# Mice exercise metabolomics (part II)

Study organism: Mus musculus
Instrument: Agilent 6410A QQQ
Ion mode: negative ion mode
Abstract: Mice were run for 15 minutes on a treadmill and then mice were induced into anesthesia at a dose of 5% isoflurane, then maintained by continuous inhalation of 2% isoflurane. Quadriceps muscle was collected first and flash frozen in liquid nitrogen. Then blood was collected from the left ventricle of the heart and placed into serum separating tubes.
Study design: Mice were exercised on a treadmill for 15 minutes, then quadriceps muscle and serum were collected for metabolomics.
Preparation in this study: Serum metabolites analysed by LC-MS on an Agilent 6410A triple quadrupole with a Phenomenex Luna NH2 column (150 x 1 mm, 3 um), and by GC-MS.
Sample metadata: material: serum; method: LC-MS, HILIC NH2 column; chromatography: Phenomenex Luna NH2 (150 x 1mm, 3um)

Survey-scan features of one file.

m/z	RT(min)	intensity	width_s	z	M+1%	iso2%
115.081	18.71	1.1e3	13	-	-	-
195.817	18.73	2.2e3	5	-	-	-
179.033	18.73	2.1e3	8	-	-	-
199.048	18.73	1.7e3	7	-	-	-
157.129	18.73	1.6e3	7	-	-	-
199.808	18.73	1.6e3	40	-	-	-
287.918	18.73	1.4e3	5	-	-	-
198.960	18.73	1.2e3	7	-	-	-
171.142	18.73	1.1e3	21	-	-	-
430.120	18.73	7.6e2	6	-	-	-
411.081	18.75	1.3e3	16	1	32	-
90.025	18.75	1.0e3	5	-	-	-
152.052	18.75	9.7e2	5	-	-	-
161.025	18.75	7.1e2	7	-	-	-
160.847	18.76	2.2e3	16	-	-	-
89.048	18.76	8.9e2	7	-	-	-
534.948	18.76	8.6e2	8	-	-	-
276.938	18.76	6.6e2	6	-	-	-
259.924	18.78	9.6e2	7	-	-	-
501.270	18.78	8.9e2	38	-	-	-
256.239	18.78	8.3e2	42	-	-	-
136.941	18.80	2.0e3	12	-	-	-
489.284	18.80	1.2e3	10	-	-	-
338.901	18.80	8.0e2	10	-	-	-
371.976	18.81	1.7e3	8	-	-	-
440.873	18.81	7.5e2	16	-	-	-
115.078	18.83	9.4e2	19	-	-	-
212.934	18.85	8.0e2	14	-	-	-
330.920	18.86	2.0e3	22	-	-	-
129.021	18.86	1.1e3	9	-	-	-
311.908	18.86	1.0e3	5	-	-	-
116.963	18.86	7.2e2	7	-	-	-
352.860	18.86	6.9e2	16	-	-	-
248.973	18.88	2.1e3	14	-	-	-
433.299	18.88	1.3e3	33	-	-	-
257.926	18.88	1.2e3	26	-	-	-
171.138	18.88	8.4e2	15	-	-	-
152.988	18.88	7.9e2	7	-	-	-
249.040	18.90	1.4e3	22	-	-	-
314.906	18.90	1.3e3	11	-	-	-
